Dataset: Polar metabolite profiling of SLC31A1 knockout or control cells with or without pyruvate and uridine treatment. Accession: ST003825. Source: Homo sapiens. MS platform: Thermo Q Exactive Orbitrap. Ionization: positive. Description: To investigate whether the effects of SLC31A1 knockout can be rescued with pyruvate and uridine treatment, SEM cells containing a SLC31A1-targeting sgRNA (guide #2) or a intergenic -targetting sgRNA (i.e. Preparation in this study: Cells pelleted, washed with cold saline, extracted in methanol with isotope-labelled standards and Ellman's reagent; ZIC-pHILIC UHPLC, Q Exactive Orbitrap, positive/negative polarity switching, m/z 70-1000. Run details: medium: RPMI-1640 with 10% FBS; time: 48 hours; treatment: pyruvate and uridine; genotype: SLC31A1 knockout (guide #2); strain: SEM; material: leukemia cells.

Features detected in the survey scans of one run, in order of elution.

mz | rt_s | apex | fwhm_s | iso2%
436.340 | 918 | 2.9e4 | 152 | -
273.254 | 918 | 2.9e4 | 101 | -
172.133 | 919 | 1.2e5 | 388 | -
141.051 | 925 | 4.0e4 | 199 | -
289.248 | 925 | 2.8e4 | 124 | -
113.107 | 933 | 2.3e5 | 54 | -
128.953 | 936 | 2.5e5 | 92 | -
241.155 | 936 | 4.7e4 | 400 | -
111.092 | 943 | 2.0e5 | 44 | -
119.081 | 943 | 3.2e4 | 61 | -
180.044 | 955 | 1.1e5 | 353 | -
206.113 | 955 | 6.6e4 | 31 | -
236.124 | 955 | 6.1e4 | 26 | -
146.165 | 960 | 4.1e5 | 36 | -
552.101 | 961 | 4.5e4 | 20 | -
298.993 | 963 | 3.3e4 | 124 | -
139.018 | 967 | 9.1e4 | 384 | -
352.970 | 971 | 3.5e4 | 104 | -
83.060 | 974 | 2.7e5 | 51 | -
118.086 | 975 | 2.9e5 | 28 | -
162.087 | 978 | 6.5e4 | 47 | -
146.092 | 978 | 5.9e4 | 44 | -
311.944 | 978 | 2.8e4 | 159 | -
118.086 | 980 | 3.4e5 | 14 | -
111.092 | 980 | 1.9e5 | 68 | -
710.072 | 980 | 3.9e4 | 28 | -
346.981 | 980 | 3.8e4 | 123 | -
334.960 | 980 | 3.6e4 | 72 | -
367.092 | 980 | 3.1e4 | 81 | -
256.983 | 985 | 3.2e4 | 157 | -
113.107 | 988 | 2.2e5 | 16 | -
304.899 | 991 | 3.2e4 | 138 | -
164.103 | 994 | 4.1e5 | 11 | -
322.909 | 994 | 5.4e4 | 151 | -
163.033 | 998 | 4.0e4 | 172 | -
118.086 | 1000 | 3.1e5 | 16 | -
163.071 | 1000 | 1.1e5 | 31 | -
329.004 | 1000 | 6.5e4 | 468 | -
440.942 | 1000 | 3.4e4 | 28 | -
158.165 | 1002 | 2.1e5 | 95 | -
182.077 | 1002 | 1.6e5 | 272 | -
274.994 | 1003 | 7.4e4 | 166 | -
165.106 | 1003 | 4.1e4 | 45 | -
221.017 | 1005 | 7.3e4 | 182 | -
113.107 | 1006 | 2.1e5 | 28 | -
828.084 | 1006 | 2.8e4 | 34 | -
75.055 | 1008 | 5.7e4 | 364 | -
120.065 | 1009 | 1.0e5 | 48 | -
239.027 | 1009 | 5.0e4 | 120 | -
280.983 | 1014 | 5.1e4 | 190 | -
375.936 | 1017 | 8.4e4 | 145 | -
400.886 | 1019 | 5.2e4 | 160 | -
351.936 | 1023 | 9.7e4 | 123 | -
378.899 | 1025 | 4.5e4 | 140 | -
198.001 | 1025 | 4.4e4 | 146 | -
118.086 | 1028 | 2.8e5 | 26 | -
142.948 | 1028 | 6.2e4 | 199 | -
244.932 | 1028 | 3.8e4 | 129 | -
179.060 | 1031 | 5.6e4 | 76 | -
293.004 | 1031 | 4.5e4 | 134 | -
135.076 | 1033 | 8.6e4 | 33 | -
122.006 | 1033 | 4.0e4 | 158 | -
278.902 | 1033 | 3.5e4 | 140 | -
220.925 | 1033 | 3.3e4 | 191 | -
393.946 | 1034 | 7.5e4 | 103 | -
140.959 | 1034 | 3.6e4 | 120 | -
165.080 | 1034 | 3.3e4 | 26 | -
390.876 | 1034 | 3.0e4 | 92 | -
315.969 | 1037 | 6.9e4 | 72 | -
273.960 | 1037 | 4.8e4 | 96 | -
203.956 | 1037 | 3.1e4 | 81 | -
166.084 | 1037 | 2.8e4 | 34 | -
118.086 | 1039 | 3.4e5 | 11 | -
297.959 | 1039 | 8.6e4 | 103 | -
452.880 | 1039 | 6.8e4 | 104 | -
418.892 | 1039 | 4.3e4 | 53 | -
119.040 | 1039 | 3.9e4 | 126 | -
219.983 | 1039 | 3.3e4 | 47 | -
143.040 | 1040 | 1.7e5 | 169 | -
197.017 | 1040 | 9.4e4 | 151 | -
438.840 | 1042 | 5.9e4 | 47 | -
344.891 | 1042 | 3.1e4 | 72 | -
374.902 | 1044 | 1.7e5 | 76 | 11
161.050 | 1044 | 1.6e5 | 107 | -
165.094 | 1044 | 3.0e4 | 16 | -
137.050 | 1045 | 3.5e4 | 95 | -
89.107 | 1047 | 1.3e5 | 169 | -
296.925 | 1047 | 1.2e5 | 47 | -
378.873 | 1047 | 5.1e4 | 20 | -
184.920 | 1047 | 5.0e4 | 16 | -
422.865 | 1047 | 4.9e4 | 50 | -
300.896 | 1047 | 3.6e4 | 9 | -
186.944 | 1048 | 1.8e5 | 25 | 16
226.936 | 1048 | 1.2e5 | 12 | -
164.930 | 1048 | 9.6e4 | 40 | -
218.949 | 1048 | 7.3e4 | 14 | -
362.897 | 1048 | 5.7e4 | 8 | -
266.914 | 1048 | 4.7e4 | 20 | -
202.934 | 1048 | 4.3e4 | 12 | -
400.855 | 1048 | 3.6e4 | 11 | -
444.847 | 1048 | 2.9e4 | 19 | -
464.843 | 1050 | 8.4e4 | 8 | -
358.879 | 1050 | 7.7e4 | 11 | -
356.855 | 1050 | 5.1e4 | 9 | -
396.846 | 1050 | 4.3e4 | 8 | -
266.897 | 1050 | 3.8e4 | 17 | -
322.878 | 1050 | 3.2e4 | 6 | -
332.900 | 1050 | 3.1e4 | 9 | -
308.885 | 1050 | 2.9e4 | 14 | -
570.807 | 1051 | 4.1e4 | 11 | -
676.766 | 1051 | 3.6e4 | 6 | -
178.035 | 1054 | 3.1e4 | 145 | -
130.957 | 1056 | 2.4e5 | 5 | -
144.982 | 1056 | 1.1e5 | 26 | -
188.092 | 1056 | 4.0e4 | 373 | -
160.016 | 1056 | 3.4e4 | 6 | -
266.172 | 1057 | 4.0e4 | 6 | -
136.022 | 1057 | 3.8e4 | 390 | -
116.107 | 1057 | 3.5e4 | 14 | -
245.233 | 1057 | 2.7e4 | 17 | -
976.657 | 1059 | 7.3e4 | 6 | -
206.943 | 1059 | 5.8e4 | 11 | -
425.286 | 1059 | 5.7e4 | 6 | -
84.963 | 1060 | 2.1e5 | 18 | -
123.055 | 1060 | 1.7e5 | 43 | -
420.317 | 1060 | 8.5e4 | 35 | -
105.042 | 1062 | 4.0e5 | 7 | -
111.055 | 1062 | 2.4e5 | 273 | -
115.123 | 1062 | 1.2e5 | 500 | -
101.060 | 1062 | 7.9e4 | 20 | -
79.646 | 1063 | 1.1e5 | 22 | -
75.199 | 1063 | 9.8e4 | 28 | -
149.023 | 1065 | 4.3e5 | 612 | -
147.168 | 1065 | 1.0e5 | 23 | -
83.060 | 1066 | 3.9e5 | 109 | -
885.789 | 1066 | 2.9e5 | 26 | -
398.839 | 1066 | 2.4e5 | 15 | -
528.887 | 1066 | 2.0e5 | 29 | -
938.274 | 1066 | 1.8e5 | 22 | -
73.196 | 1066 | 9.6e4 | 7 | -
907.272 | 1068 | 3.2e5 | 9 | -
976.659 | 1068 | 2.5e5 | 18 | -
332.868 | 1068 | 2.5e5 | 19 | -
168.953 | 1068 | 2.5e5 | 12 | -
275.030 | 1068 | 2.2e5 | 19 | -
718.827 | 1068 | 2.1e5 | 25 | -
896.280 | 1068 | 2.0e5 | 6 | -
678.764 | 1068 | 2.0e5 | 16 | -
462.877 | 1068 | 1.9e5 | 22 | -
644.336 | 1068 | 1.4e5 | 15 | -
100.752 | 1068 | 1.3e5 | 9 | -
88.978 | 1068 | 1.2e5 | 19 | -
212.212 | 1068 | 1.0e5 | 15 | -
422.884 | 1069 | 3.9e5 | 19 | -
465.884 | 1069 | 3.8e5 | 26 | -
886.757 | 1069 | 3.5e5 | 16 | -
729.788 | 1069 | 3.4e5 | 21 | -
292.876 | 1069 | 3.3e5 | 25 | -
603.818 | 1069 | 3.2e5 | 19 | -
234.902 | 1069 | 2.4e5 | 28 | -
380.848 | 1069 | 2.3e5 | 22 | -
854.286 | 1069 | 2.2e5 | 26 | -
770.805 | 1069 | 1.7e5 | 13 | -
317.915 | 1069 | 1.7e5 | 22 | -
70.753 | 1069 | 1.5e5 | 13 | -
611.863 | 1069 | 1.5e5 | 28 | -
813.770 | 1071 | 4.2e5 | 15 | -
870.693 | 1071 | 3.4e5 | 15 | -
170.950 | 1071 | 3.4e5 | 31 | -
645.806 | 1071 | 3.0e5 | 25 | -
583.807 | 1071 | 3.0e5 | 22 | -
781.296 | 1071 | 2.8e5 | 18 | -
656.798 | 1071 | 2.7e5 | 19 | -
938.773 | 1071 | 2.7e5 | 13 | -
711.750 | 1071 | 2.6e5 | 19 | -
709.778 | 1071 | 2.6e5 | 13 | -
991.254 | 1071 | 2.1e5 | 13 | -
519.838 | 1071 | 1.7e5 | 15 | -
217.104 | 1071 | 1.6e5 | 32 | -
250.949 | 1072 | 4.3e5 | 25 | -
398.883 | 1072 | 4.1e5 | 28 | -
527.886 | 1072 | 4.0e5 | 28 | -
939.746 | 1072 | 3.8e5 | 15 | -
771.775 | 1072 | 3.5e5 | 22 | -
601.846 | 1072 | 3.4e5 | 23 | -
823.290 | 1072 | 2.5e5 | 16 | -
815.742 | 1072 | 2.4e5 | 12 | -
634.846 | 1072 | 2.3e5 | 22 | -
949.259 | 1072 | 2.2e5 | 25 | -
413.264 | 1072 | 2.0e5 | 25 | -
75.200 | 1072 | 1.8e5 | 21 | -
72.081 | 1072 | 1.6e5 | 113 | -
292.907 | 1072 | 1.5e5 | 37 | -
77.642 | 1072 | 1.5e5 | 16 | -
226.904 | 1072 | 1.5e5 | 19 | -
561.825 | 1074 | 3.7e5 | 21 | -
488.868 | 1074 | 3.4e5 | 22 | -
128.969 | 1074 | 3.3e5 | 29 | -
113.107 | 1074 | 3.3e5 | 173 | -
981.732 | 1074 | 2.9e5 | 13 | -
526.831 | 1074 | 2.7e5 | 15 | -
969.771 | 1074 | 2.6e5 | 26 | -
770.305 | 1074 | 2.6e5 | 15 | -
970.740 | 1074 | 2.6e5 | 23 | -
705.832 | 1074 | 2.2e5 | 15 | -
72.758 | 1074 | 2.2e5 | 22 | -
123.055 | 1074 | 2.0e5 | 19 | -
79.647 | 1074 | 2.0e5 | 19 | -
70.315 | 1074 | 1.9e5 | 19 | -
888.733 | 1074 | 1.9e5 | 12 | -
889.740 | 1074 | 1.9e5 | 21 | -
70.754 | 1074 | 1.7e5 | 12 | -
539.847 | 1074 | 1.6e5 | 22 | -
341.045 | 1074 | 1.3e5 | 12 | -
100.752 | 1074 | 1.2e5 | 9 | -
730.291 | 1074 | 1.2e5 | 16 | -
80.085 | 1074 | 9.7e4 | 12 | -
959.749 | 1075 | 4.3e5 | 19 | -
106.971 | 1075 | 4.3e5 | 28 | -
910.716 | 1075 | 3.8e5 | 26 | -
572.803 | 1075 | 3.7e5 | 16 | -
541.820 | 1075 | 3.4e5 | 23 | -
499.827 | 1075 | 3.3e5 | 23 | -
356.912 | 1075 | 3.2e5 | 25 | -
855.756 | 1075 | 3.2e5 | 15 | -
340.863 | 1075 | 3.0e5 | 28 | -
234.821 | 1075 | 2.7e5 | 25 | -
739.308 | 1075 | 2.4e5 | 7 | -
274.890 | 1075 | 2.2e5 | 29 | -
274.789 | 1075 | 2.0e5 | 26 | -
994.697 | 1075 | 2.0e5 | 15 | -
751.764 | 1075 | 1.9e5 | 12 | -
918.263 | 1075 | 1.7e5 | 10 | -
77.204 | 1075 | 1.0e5 | 22 | -
86.974 | 1075 | 9.1e4 | 18 | -
74.060 | 1075 | 8.3e4 | 30 | -
594.801 | 1077 | 3.8e5 | 13 | -
466.840 | 1077 | 3.6e5 | 19 | -
128.938 | 1077 | 3.5e5 | 21 | -
897.749 | 1077 | 3.4e5 | 16 | -
426.866 | 1077 | 3.1e5 | 25 | -
104.992 | 1077 | 3.0e5 | 25 | -
686.324 | 1077 | 2.5e5 | 10 | -
249.965 | 1077 | 2.3e5 | 28 | -
972.713 | 1077 | 2.2e5 | 19 | -
660.775 | 1077 | 2.0e5 | 15 | -
315.936 | 1077 | 1.8e5 | 29 | -
302.904 | 1077 | 1.8e5 | 25 | -
286.928 | 1077 | 1.6e5 | 37 | -
82.089 | 1077 | 1.4e5 | 18 | -
102.128 | 1077 | 1.1e5 | 43 | -
801.808 | 1078 | 4.1e5 | 18 | -
667.789 | 1078 | 3.3e5 | 23 | -
340.901 | 1078 | 3.3e5 | 22 | -
466.885 | 1078 | 3.2e5 | 21 | -
740.779 | 1078 | 3.1e5 | 15 | -
615.809 | 1078 | 2.9e5 | 23 | -
812.298 | 1078 | 2.7e5 | 19 | -
991.754 | 1078 | 2.7e5 | 18 | -
678.808 | 1078 | 2.1e5 | 16 | -
908.775 | 1078 | 2.0e5 | 13 | -
865.278 | 1078 | 1.9e5 | 23 | -
275.033 | 1078 | 1.9e5 | 21 | -
747.825 | 1078 | 1.8e5 | 12 | -
203.223 | 1078 | 1.6e5 | 162 | -
382.903 | 1078 | 1.5e5 | 21 | -
98.309 | 1078 | 1.2e5 | 19 | -
85.219 | 1078 | 8.8e4 | 13 | -
404.885 | 1080 | 3.2e5 | 23 | -
235.014 | 1080 | 2.4e5 | 19 | -
896.780 | 1080 | 1.9e5 | 12 | -
186.944 | 1080 | 1.5e5 | 24 | -
128.932 | 1080 | 1.3e5 | 15 | -
128.926 | 1080 | 1.2e5 | 22 | -
209.942 | 1080 | 1.1e5 | 13 | -
72.757 | 1080 | 1.1e5 | 22 | -
147.168 | 1080 | 1.0e5 | 34 | -
979.760 | 1081 | 4.1e5 | 23 | -
128.967 | 1081 | 3.6e5 | 21 | -
128.962 | 1081 | 3.5e5 | 25 | -
132.065 | 1081 | 2.8e5 | 319 | -
824.760 | 1081 | 2.0e5 | 18 | -
697.314 | 1081 | 1.5e5 | 15 | -
172.152 | 1081 | 1.4e5 | 34 | -
169.004 | 1081 | 1.2e5 | 29 | -
128.143 | 1081 | 9.4e4 | 18 | -
381.902 | 1082 | 2.6e5 | 26 | -
929.756 | 1082 | 1.6e5 | 25 | -
248.931 | 1082 | 1.2e5 | 12 | -
793.759 | 1082 | 1.1e5 | 10 | -
180.964 | 1084 | 3.2e5 | 25 | -
84.963 | 1084 | 3.0e5 | 9 | -
168.938 | 1084 | 2.4e5 | 13 | -
226.936 | 1084 | 1.2e5 | 21 | -
484.842 | 1084 | 9.7e4 | 12 | -
312.907 | 1084 | 9.0e4 | 15 | -
136.062 | 1085 | 2.5e5 | 193 | -
166.097 | 1085 | 9.7e4 | 10 | -
104.071 | 1085 | 8.0e4 | 126 | -
90.091 | 1087 | 1.1e5 | 113 | -
199.180 | 1087 | 9.9e4 | 114 | -
226.904 | 1087 | 8.8e4 | 10 | -
398.871 | 1087 | 8.0e4 | 15 | -
418.870 | 1087 | 7.5e4 | 10 | -
484.894 | 1088 | 1.5e5 | 40 | -
228.195 | 1088 | 1.2e5 | 119 | -
141.139 | 1088 | 1.1e5 | 116 | -
872.763 | 1088 | 1.0e5 | 7 | -
75.055 | 1088 | 6.2e4 | 15 | -
118.086 | 1090 | 3.8e5 | 128 | -
140.971 | 1090 | 2.6e5 | 55 | -
178.123 | 1090 | 8.9e4 | 12 | -
673.799 | 1090 | 7.1e4 | 7 | -
670.800 | 1091 | 3.7e5 | 13 | -
692.778 | 1091 | 2.5e5 | 10 | -
674.740 | 1091 | 2.4e5 | 10 | -
111.092 | 1091 | 2.4e5 | 165 | -
714.761 | 1091 | 2.3e5 | 13 | -
900.762 | 1091 | 1.7e5 | 9 | -
860.739 | 1091 | 1.1e5 | 6 | -
984.743 | 1091 | 1.0e5 | 15 | -
780.705 | 1091 | 9.2e4 | 7 | -
570.781 | 1091 | 8.7e4 | 6 | -
420.330 | 1091 | 8.3e4 | 75 | -
90.055 | 1091 | 7.4e4 | 12 | -
714.734 | 1091 | 7.2e4 | 10 | -
130.159 | 1091 | 6.7e4 | 66 | -
586.819 | 1093 | 3.9e5 | 12 | -
608.801 | 1093 | 3.1e5 | 12 | -
648.817 | 1093 | 3.0e5 | 12 | -
732.799 | 1093 | 2.7e5 | 15 | -
608.776 | 1093 | 2.4e5 | 13 | -
754.776 | 1093 | 2.0e5 | 9 | -
816.781 | 1093 | 2.0e5 | 10 | -
144.920 | 1093 | 1.5e5 | 15 | -
922.744 | 1093 | 1.4e5 | 9 | -
798.742 | 1093 | 1.2e5 | 13 | -
794.796 | 1093 | 8.1e4 | 9 | -
464.817 | 1093 | 8.0e4 | 10 | -
776.758 | 1093 | 7.7e4 | 9 | -
758.725 | 1093 | 5.7e4 | 14 | -
314.889 | 1093 | 5.5e4 | 20 | -
270.900 | 1093 | 5.3e4 | 14 | -
504.811 | 1093 | 5.2e4 | 7 | -
150.026 | 1093 | 4.4e4 | 46 | -
234.077 | 1093 | 3.7e4 | 6 | -
564.836 | 1094 | 3.7e5 | 12 | -
630.780 | 1094 | 2.4e5 | 12 | -
546.803 | 1094 | 2.3e5 | 13 | -
146.931 | 1094 | 2.1e5 | 7 | -
652.763 | 1094 | 1.9e5 | 12 | -
436.839 | 1094 | 1.5e5 | 12 | -
736.744 | 1094 | 1.5e5 | 10 | -
838.758 | 1094 | 1.4e5 | 10 | -
854.731 | 1094 | 7.6e4 | 7 | -
916.737 | 1094 | 7.6e4 | 12 | -
792.734 | 1094 | 6.5e4 | 11 | -
504.837 | 1094 | 5.7e4 | 9 | -
202.180 | 1094 | 5.6e4 | 26 | -
114.055 | 1094 | 4.4e4 | 22 | -
524.820 | 1096 | 3.7e5 | 12 | -
584.756 | 1096 | 2.9e5 | 11 | -
330.875 | 1096 | 2.7e5 | 13 | -
686.770 | 1096 | 2.5e5 | 11 | -
626.835 | 1096 | 1.7e5 | 13 | -
710.816 | 1096 | 1.4e5 | 15 | -
708.753 | 1096 | 1.3e5 | 12 | -
690.715 | 1096 | 1.2e5 | 10 | -
938.719 | 1096 | 8.9e4 | 9 | -
820.726 | 1096 | 8.5e4 | 9 | -
814.719 | 1096 | 8.1e4 | 11 | -
329.004 | 1096 | 7.5e4 | 114 | -
144.138 | 1096 | 7.1e4 | 15 | -
374.865 | 1096 | 6.8e4 | 9 | -
752.714 | 1096 | 6.2e4 | 12 | -
144.937 | 1096 | 5.7e4 | 20 | -
81.045 | 1096 | 5.4e4 | 58 | -
155.045 | 1096 | 5.4e4 | 110 | -
420.853 | 1096 | 5.0e4 | 12 | -
582.809 | 1096 | 4.6e4 | 8 | -
113.071 | 1096 | 4.6e4 | 108 | -
140.126 | 1096 | 4.6e4 | 108 | -
518.786 | 1097 | 3.2e5 | 15 | -
144.933 | 1097 | 2.8e5 | 24 | -
456.811 | 1097 | 2.7e5 | 17 | -
580.810 | 1097 | 2.4e5 | 12 | -
664.792 | 1097 | 2.1e5 | 14 | -
602.793 | 1097 | 1.8e5 | 14 | -
562.773 | 1097 | 1.7e5 | 15 | -
624.772 | 1097 | 1.7e5 | 12 | -
540.795 | 1097 | 1.7e5 | 15 | -
748.768 | 1097 | 1.7e5 | 12 | -
832.754 | 1097 | 1.5e5 | 12 | -
290.910 | 1097 | 1.4e5 | 17 | -
144.974 | 1097 | 1.2e5 | 17 | -
144.882 | 1097 | 1.2e5 | 12 | -
480.791 | 1097 | 1.1e5 | 14 | -
770.751 | 1097 | 1.1e5 | 12 | -
374.891 | 1097 | 1.0e5 | 12 | -
668.738 | 1097 | 9.8e4 | 12 | -
